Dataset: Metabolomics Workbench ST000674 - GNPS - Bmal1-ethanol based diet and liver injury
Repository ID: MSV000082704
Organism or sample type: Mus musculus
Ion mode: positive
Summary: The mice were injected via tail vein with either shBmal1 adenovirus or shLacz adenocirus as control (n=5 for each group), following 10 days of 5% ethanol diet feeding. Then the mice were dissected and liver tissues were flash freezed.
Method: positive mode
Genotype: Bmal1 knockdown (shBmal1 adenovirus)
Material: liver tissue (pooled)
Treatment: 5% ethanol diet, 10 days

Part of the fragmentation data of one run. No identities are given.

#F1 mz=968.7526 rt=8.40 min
[MZ 575.502 INT 11; MZ 577.520 INT 22; MZ 601.520 INT 5; MZ 651.465 INT 3; MZ 669.472 INT 5; MZ 695.486 INT 6; MZ 915.705 INT 4; MZ 933.710 INT 12; MZ 951.725 INT 23; MZ 968.750 INT 100]

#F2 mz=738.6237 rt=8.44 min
[MZ 88.115 INT 2; MZ 339.291 INT 2; MZ 437.327 INT 33; MZ 439.340 INT 37; MZ 577.524 INT 3; MZ 580.545 INT 3; MZ 597.500 INT 2; MZ 605.552 INT 75; MZ 721.606 INT 2; MZ 738.622 INT 100]

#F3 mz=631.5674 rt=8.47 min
[MZ 252.269 INT 1; MZ 253.272 INT 1; MZ 264.269 INT 14; MZ 265.272 INT 11; MZ 282.280 INT 2; MZ 283.283 INT 2; MZ 293.284 INT 1; MZ 601.607 INT 1; MZ 613.610 INT 5; MZ 631.573 INT 100]

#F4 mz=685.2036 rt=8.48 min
[MZ 207.031 INT 4; MZ 222.085 INT 5; MZ 341.019 INT 18; MZ 342.018 INT 12; MZ 355.076 INT 5; MZ 356.073 INT 6; MZ 429.086 INT 8; MZ 429.101 INT 5; MZ 430.088 INT 21; MZ 685.200 INT 100]

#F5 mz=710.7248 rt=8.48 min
[MZ 88.114 INT 60; MZ 89.116 INT 4; MZ 337.276 INT 14; MZ 604.614 INT 5; MZ 605.598 INT 10; MZ 605.634 INT 6; MZ 623.611 INT 9; MZ 675.607 INT 13; MZ 692.649 INT 9; MZ 710.720 INT 100]

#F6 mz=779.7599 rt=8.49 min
[MZ 132.139 INT 100; MZ 479.373 INT 18; MZ 480.376 INT 24; MZ 548.474 INT 15; MZ 576.505 INT 19; MZ 604.536 INT 19; MZ 632.569 INT 18; MZ 744.627 INT 57; MZ 762.627 INT 22; MZ 779.758 INT 61]

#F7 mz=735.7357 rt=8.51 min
[MZ 88.113 INT 28; MZ 184.073 INT 62; MZ 185.075 INT 10; MZ 264.269 INT 3; MZ 479.400 INT 3; MZ 594.588 INT 4; MZ 630.620 INT 19; MZ 648.630 INT 8; MZ 735.733 INT 100]

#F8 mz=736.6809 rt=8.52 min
[MZ 88.113 INT 100; MZ 184.073 INT 72; MZ 185.075 INT 27; MZ 431.280 INT 45; MZ 631.629 INT 27; MZ 676.468 INT 14; MZ 683.561 INT 28; MZ 701.574 INT 98; MZ 719.581 INT 42; MZ 736.682 INT 79]

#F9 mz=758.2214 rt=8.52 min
[MZ 184.073 INT 21; MZ 221.083 INT 4; MZ 281.051 INT 17; MZ 326.966 INT 2; MZ 341.020 INT 7; MZ 355.071 INT 6; MZ 415.038 INT 5; MZ 429.087 INT 8; MZ 503.108 INT 11; MZ 758.222 INT 100]

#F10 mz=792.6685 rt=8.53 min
[MZ 491.375 INT 8; MZ 493.389 INT 36; MZ 495.405 INT 5; MZ 519.404 INT 17; MZ 577.517 INT 9; MZ 603.534 INT 15; MZ 631.565 INT 5; MZ 651.534 INT 48; MZ 775.647 INT 4; MZ 792.661 INT 100]

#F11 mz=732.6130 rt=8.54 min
[MZ 184.073 INT 57; MZ 257.212 INT 6; MZ 477.392 INT 17; MZ 547.332 INT 7; MZ 591.549 INT 4; MZ 591.576 INT 4; MZ 599.497 INT 4; MZ 715.567 INT 4; MZ 715.592 INT 3; MZ 732.617 INT 100]

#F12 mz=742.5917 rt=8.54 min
[MZ 339.288 INT 3; MZ 367.319 INT 5; MZ 397.331 INT 19; MZ 443.354 INT 3; MZ 469.329 INT 3; MZ 601.517 INT 12; MZ 623.505 INT 4; MZ 707.600 INT 13; MZ 725.604 INT 20; MZ 742.602 INT 100]

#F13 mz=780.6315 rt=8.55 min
[MZ 184.072 INT 3; MZ 479.337 INT 26; MZ 481.353 INT 31; MZ 507.404 INT 8; MZ 577.521 INT 3; MZ 597.486 INT 4; MZ 605.550 INT 37; MZ 721.476 INT 5; MZ 745.631 INT 2; MZ 780.634 INT 100]

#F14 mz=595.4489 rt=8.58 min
[MZ 135.117 INT 6; MZ 157.096 INT 5; MZ 163.139 INT 4; MZ 175.146 INT 5; MZ 199.153 INT 6; MZ 213.162 INT 9; MZ 269.226 INT 100; MZ 283.287 INT 5; MZ 327.231 INT 47; MZ 595.448 INT 69]

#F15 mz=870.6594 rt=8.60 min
[MZ 184.074 INT 2; MZ 189.163 INT 1; MZ 197.081 INT 32; MZ 237.111 INT 3; MZ 263.130 INT 2; MZ 657.562 INT 2; MZ 807.591 INT 11; MZ 812.613 INT 3; MZ 853.634 INT 25; MZ 870.660 INT 100]

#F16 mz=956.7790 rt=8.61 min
[MZ 603.528 INT 5; MZ 615.497 INT 5; MZ 627.530 INT 4; MZ 639.496 INT 8; MZ 797.627 INT 9; MZ 903.719 INT 3; MZ 903.753 INT 4; MZ 921.746 INT 20; MZ 938.758 INT 4; MZ 956.778 INT 100]

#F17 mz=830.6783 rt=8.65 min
[MZ 184.072 INT 10; MZ 531.404 INT 10; MZ 557.419 INT 13; MZ 573.486 INT 12; MZ 577.519 INT 11; MZ 599.502 INT 9; MZ 601.517 INT 3; MZ 689.628 INT 4; MZ 813.655 INT 29; MZ 830.680 INT 100]

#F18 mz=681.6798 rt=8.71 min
[MZ 264.269 INT 19; MZ 339.293 INT 9; MZ 340.292 INT 8; MZ 384.352 INT 8; MZ 600.609 INT 8; MZ 618.618 INT 66; MZ 636.632 INT 32; MZ 646.582 INT 100; MZ 664.455 INT 21; MZ 664.594 INT 11]

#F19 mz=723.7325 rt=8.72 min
[MZ 88.114 INT 24; MZ 264.268 INT 3; MZ 422.335 INT 4; MZ 423.335 INT 5; MZ 425.357 INT 3; MZ 604.529 INT 5; MZ 618.618 INT 15; MZ 636.630 INT 5; MZ 706.503 INT 10; MZ 723.729 INT 100]

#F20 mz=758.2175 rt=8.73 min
[MZ 147.068 INT 2; MZ 184.074 INT 32; MZ 221.085 INT 3; MZ 281.050 INT 15; MZ 341.018 INT 7; MZ 355.071 INT 7; MZ 415.035 INT 4; MZ 429.086 INT 9; MZ 503.108 INT 12; MZ 758.219 INT 100]

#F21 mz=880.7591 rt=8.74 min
[MZ 184.073 INT 19; MZ 535.436 INT 11; MZ 551.500 INT 20; MZ 581.420 INT 30; MZ 589.483 INT 42; MZ 603.531 INT 46; MZ 621.488 INT 31; MZ 649.515 INT 46; MZ 845.720 INT 30; MZ 863.676 INT 100]

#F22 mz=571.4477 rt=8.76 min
[MZ 119.088 INT 4; MZ 121.102 INT 4; MZ 133.099 INT 4; MZ 145.100 INT 4; MZ 157.099 INT 5; MZ 213.160 INT 8; MZ 269.228 INT 100; MZ 303.232 INT 20; MZ 459.301 INT 6; MZ 571.451 INT 30]

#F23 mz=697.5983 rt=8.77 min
[MZ 59.063 INT 11; MZ 293.211 INT 10; MZ 294.220 INT 7; MZ 311.227 INT 17; MZ 369.352 INT 78; MZ 370.356 INT 100; MZ 582.545 INT 14; MZ 638.168 INT 7; MZ 680.569 INT 27; MZ 680.612 INT 7]

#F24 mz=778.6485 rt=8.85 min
[MZ 473.329 INT 5; MZ 479.363 INT 4; MZ 519.441 INT 16; MZ 521.458 INT 5; MZ 547.471 INT 26; MZ 575.503 INT 56; MZ 603.534 INT 24; MZ 743.608 INT 32; MZ 761.636 INT 7; MZ 778.656 INT 100]

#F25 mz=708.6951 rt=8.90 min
[MZ 59.064 INT 15; MZ 407.317 INT 12; MZ 409.333 INT 100; MZ 411.348 INT 21; MZ 435.348 INT 22; MZ 575.503 INT 24; MZ 603.536 INT 66; MZ 632.637 INT 4; MZ 691.591 INT 4; MZ 708.685 INT 35]

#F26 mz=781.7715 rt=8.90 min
[MZ 132.139 INT 100; MZ 184.074 INT 3; MZ 550.493 INT 4; MZ 577.512 INT 4; MZ 578.522 INT 10; MZ 606.545 INT 3; MZ 651.582 INT 10; MZ 722.467 INT 5; MZ 746.644 INT 4; MZ 781.776 INT 64]

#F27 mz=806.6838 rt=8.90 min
[MZ 184.073 INT 100; MZ 313.275 INT 6; MZ 491.410 INT 8; MZ 547.472 INT 6; MZ 549.488 INT 34; MZ 575.502 INT 75; MZ 577.516 INT 14; MZ 603.531 INT 6; MZ 623.504 INT 4; MZ 806.684 INT 72]

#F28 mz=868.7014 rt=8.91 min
[MZ 184.074 INT 5; MZ 569.421 INT 3; MZ 577.520 INT 9; MZ 595.436 INT 5; MZ 599.504 INT 6; MZ 614.484 INT 2; MZ 810.599 INT 13; MZ 851.485 INT 3; MZ 851.681 INT 14; MZ 868.692 INT 100]

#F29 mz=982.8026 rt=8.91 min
[MZ 575.501 INT 4; MZ 603.533 INT 22; MZ 623.501 INT 5; MZ 637.479 INT 4; MZ 665.512 INT 8; MZ 683.522 INT 5; MZ 929.752 INT 5; MZ 947.765 INT 16; MZ 965.740 INT 14; MZ 982.800 INT 100]

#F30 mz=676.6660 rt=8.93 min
[MZ 264.269 INT 17; MZ 269.227 INT 16; MZ 287.237 INT 26; MZ 290.285 INT 17; MZ 361.275 INT 25; MZ 616.178 INT 38; MZ 640.639 INT 11; MZ 641.585 INT 47; MZ 658.649 INT 100; MZ 659.596 INT 96]

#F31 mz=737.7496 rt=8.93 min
[MZ 88.114 INT 30; MZ 264.269 INT 5; MZ 432.287 INT 2; MZ 438.363 INT 3; MZ 604.530 INT 3; MZ 632.637 INT 16; MZ 650.644 INT 9; MZ 702.581 INT 4; MZ 720.587 INT 2; MZ 737.750 INT 100]

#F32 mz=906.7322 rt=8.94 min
[MZ 577.521 INT 52; MZ 578.523 INT 43; MZ 579.526 INT 45; MZ 606.482 INT 57; MZ 607.485 INT 65; MZ 615.499 INT 24; MZ 632.497 INT 77; MZ 633.501 INT 100; MZ 871.736 INT 34; MZ 889.740 INT 39]

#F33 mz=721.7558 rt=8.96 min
[MZ 337.275 INT 15; MZ 338.277 INT 13; MZ 339.290 INT 7; MZ 422.367 INT 8; MZ 423.382 INT 15; MZ 424.385 INT 22; MZ 604.534 INT 15; MZ 686.615 INT 100; MZ 704.624 INT 25; MZ 721.758 INT 13]

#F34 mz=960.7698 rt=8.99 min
[MZ 603.534 INT 6; MZ 613.485 INT 2; MZ 615.495 INT 9; MZ 643.526 INT 10; MZ 649.515 INT 5; MZ 661.477 INT 4; MZ 801.657 INT 5; MZ 925.769 INT 16; MZ 943.732 INT 20; MZ 960.774 INT 100]

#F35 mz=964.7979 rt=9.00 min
[MZ 339.289 INT 5; MZ 599.499 INT 6; MZ 601.515 INT 54; MZ 602.521 INT 9; MZ 603.527 INT 13; MZ 619.530 INT 5; MZ 647.500 INT 14; MZ 649.518 INT 10; MZ 929.755 INT 100; MZ 947.762 INT 15]

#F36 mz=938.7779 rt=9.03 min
[MZ 573.488 INT 4; MZ 575.501 INT 36; MZ 601.519 INT 9; MZ 603.530 INT 5; MZ 621.486 INT 5; MZ 623.506 INT 5; MZ 649.517 INT 7; MZ 903.742 INT 51; MZ 921.747 INT 10; MZ 938.769 INT 100]

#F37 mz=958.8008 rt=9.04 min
[MZ 577.520 INT 4; MZ 603.531 INT 12; MZ 629.551 INT 4; MZ 641.509 INT 13; MZ 659.516 INT 5; MZ 667.532 INT 4; MZ 905.758 INT 8; MZ 923.766 INT 15; MZ 941.741 INT 10; MZ 958.802 INT 100]

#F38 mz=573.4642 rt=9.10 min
[MZ 119.085 INT 3; MZ 145.100 INT 2; MZ 175.145 INT 2; MZ 189.166 INT 3; MZ 213.164 INT 4; MZ 269.226 INT 100; MZ 305.245 INT 10; MZ 556.520 INT 2]

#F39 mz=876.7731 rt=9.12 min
[MZ 184.073 INT 6; MZ 559.469 INT 6; MZ 577.518 INT 48; MZ 585.486 INT 5; MZ 601.519 INT 6; MZ 603.531 INT 33; MZ 789.618 INT 16; MZ 818.665 INT 4; MZ 841.724 INT 38; MZ 876.783 INT 100]

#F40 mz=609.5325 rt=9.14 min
[MZ 59.063 INT 54; MZ 145.101 INT 9; MZ 267.211 INT 21; MZ 269.225 INT 66; MZ 285.222 INT 13; MZ 574.502 INT 23; MZ 591.608 INT 26; MZ 592.516 INT 14; MZ 592.538 INT 16; MZ 609.542 INT 100]

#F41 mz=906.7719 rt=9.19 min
[MZ 561.451 INT 12; MZ 577.517 INT 16; MZ 579.533 INT 13; MZ 605.478 INT 28; MZ 615.497 INT 11; MZ 633.506 INT 31; MZ 647.502 INT 100; MZ 649.517 INT 14; MZ 871.736 INT 13; MZ 889.739 INT 10]

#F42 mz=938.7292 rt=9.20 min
[MZ 575.502 INT 14; MZ 577.519 INT 95; MZ 599.504 INT 22; MZ 601.519 INT 83; MZ 621.490 INT 15; MZ 625.516 INT 14; MZ 639.492 INT 13; MZ 641.511 INT 17; MZ 903.742 INT 100; MZ 921.748 INT 74]

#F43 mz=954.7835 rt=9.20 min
[MZ 577.518 INT 14; MZ 601.519 INT 4; MZ 603.533 INT 20; MZ 627.533 INT 4; MZ 637.486 INT 3; MZ 655.488 INT 8; MZ 681.505 INT 4; MZ 919.735 INT 12; MZ 937.747 INT 7; MZ 954.780 INT 100]

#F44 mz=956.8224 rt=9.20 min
[MZ 577.520 INT 69; MZ 579.532 INT 19; MZ 603.532 INT 96; MZ 629.548 INT 23; MZ 631.493 INT 14; MZ 639.501 INT 17; MZ 657.507 INT 100; MZ 683.524 INT 21; MZ 921.750 INT 78; MZ 939.763 INT 50]

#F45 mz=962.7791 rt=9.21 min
[MZ 601.516 INT 10; MZ 603.531 INT 4; MZ 615.498 INT 8; MZ 617.511 INT 14; MZ 623.504 INT 6; MZ 651.534 INT 5; MZ 663.497 INT 13; MZ 927.739 INT 15; MZ 945.751 INT 37; MZ 962.777 INT 100]

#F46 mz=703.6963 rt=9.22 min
[MZ 184.074 INT 20; MZ 362.278 INT 1; MZ 385.343 INT 1; MZ 640.620 INT 2; MZ 661.611 INT 1; MZ 668.623 INT 1; MZ 680.629 INT 2; MZ 685.566 INT 2; MZ 686.640 INT 1; MZ 703.700 INT 100]

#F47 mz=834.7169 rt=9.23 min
[MZ 184.074 INT 9; MZ 313.274 INT 9; MZ 339.290 INT 6; MZ 517.425 INT 11; MZ 573.488 INT 9; MZ 574.491 INT 33; MZ 575.497 INT 66; MZ 577.519 INT 96; MZ 603.531 INT 27; MZ 834.713 INT 100]

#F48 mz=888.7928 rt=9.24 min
[MZ 575.504 INT 67; MZ 577.520 INT 19; MZ 589.483 INT 100; MZ 591.499 INT 71; MZ 601.520 INT 93; MZ 603.535 INT 19; MZ 615.499 INT 48; MZ 617.515 INT 39; MZ 853.724 INT 21; MZ 871.739 INT 66]

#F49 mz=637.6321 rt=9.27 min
[MZ 268.300 INT 34; MZ 269.303 INT 26; MZ 286.311 INT 6; MZ 287.313 INT 4; MZ 339.290 INT 66; MZ 368.389 INT 11; MZ 369.392 INT 13; MZ 602.524 INT 11; MZ 619.603 INT 100; MZ 619.654 INT 77]

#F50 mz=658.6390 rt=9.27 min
[MZ 313.276 INT 3; MZ 360.353 INT 12; MZ 367.333 INT 2; MZ 369.351 INT 24; MZ 385.273 INT 2; MZ 385.349 INT 4; MZ 473.257 INT 2; MZ 640.625 INT 84; MZ 641.593 INT 2; MZ 658.646 INT 100]

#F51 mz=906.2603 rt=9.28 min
[MZ 341.019 INT 6; MZ 355.070 INT 15; MZ 429.089 INT 23; MZ 577.518 INT 6; MZ 578.520 INT 13; MZ 606.481 INT 7; MZ 632.493 INT 12; MZ 870.729 INT 13; MZ 871.733 INT 6; MZ 906.257 INT 100]

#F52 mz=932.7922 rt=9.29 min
[MZ 293.211 INT 9; MZ 605.547 INT 29; MZ 621.486 INT 6; MZ 631.492 INT 43; MZ 632.496 INT 8; MZ 633.506 INT 40; MZ 659.521 INT 6; MZ 897.749 INT 16; MZ 915.758 INT 14; MZ 932.783 INT 100]

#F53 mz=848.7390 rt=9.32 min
[MZ 520.511 INT 13; MZ 549.484 INT 8; MZ 575.500 INT 17; MZ 577.516 INT 9; MZ 589.518 INT 14; MZ 603.532 INT 26; MZ 760.588 INT 9; MZ 761.586 INT 44; MZ 830.737 INT 24; MZ 848.733 INT 100]

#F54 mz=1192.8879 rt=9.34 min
[MZ 570.391 INT 2; MZ 623.502 INT 33; MZ 764.521 INT 30; MZ 1192.886 INT 100]

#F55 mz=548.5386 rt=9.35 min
[MZ 69.072 INT 4; MZ 97.103 INT 5; MZ 111.120 INT 4; MZ 245.225 INT 8; MZ 263.238 INT 13; MZ 419.352 INT 6; MZ 475.414 INT 7; MZ 513.499 INT 4; MZ 531.510 INT 80; MZ 548.539 INT 100]

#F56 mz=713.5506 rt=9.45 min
[MZ 197.081 INT 24; MZ 237.112 INT 2; MZ 439.377 INT 5; MZ 440.381 INT 7; MZ 552.502 INT 5; MZ 552.524 INT 1; MZ 631.468 INT 2; MZ 681.528 INT 2; MZ 695.523 INT 2; MZ 713.551 INT 100]

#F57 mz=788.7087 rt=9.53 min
[MZ 184.073 INT 100; MZ 467.410 INT 48; MZ 489.391 INT 18; MZ 491.409 INT 18; MZ 515.409 INT 35; MZ 547.471 INT 20; MZ 549.487 INT 40; MZ 575.503 INT 83; MZ 577.517 INT 25; MZ 771.647 INT 18]

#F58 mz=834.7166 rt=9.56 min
[MZ 549.485 INT 3; MZ 561.451 INT 6; MZ 575.502 INT 100; MZ 577.517 INT 61; MZ 603.535 INT 16; MZ 817.690 INT 6; MZ 834.716 INT 36]

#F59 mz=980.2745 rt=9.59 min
[MZ 221.083 INT 4; MZ 281.050 INT 10; MZ 341.018 INT 4; MZ 355.068 INT 9; MZ 415.034 INT 2; MZ 429.089 INT 13; MZ 503.106 INT 11; MZ 963.240 INT 2; MZ 963.729 INT 6; MZ 980.272 INT 100]

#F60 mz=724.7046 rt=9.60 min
[MZ 339.289 INT 33; MZ 425.398 INT 43; MZ 689.643 INT 100; MZ 707.647 INT 9]
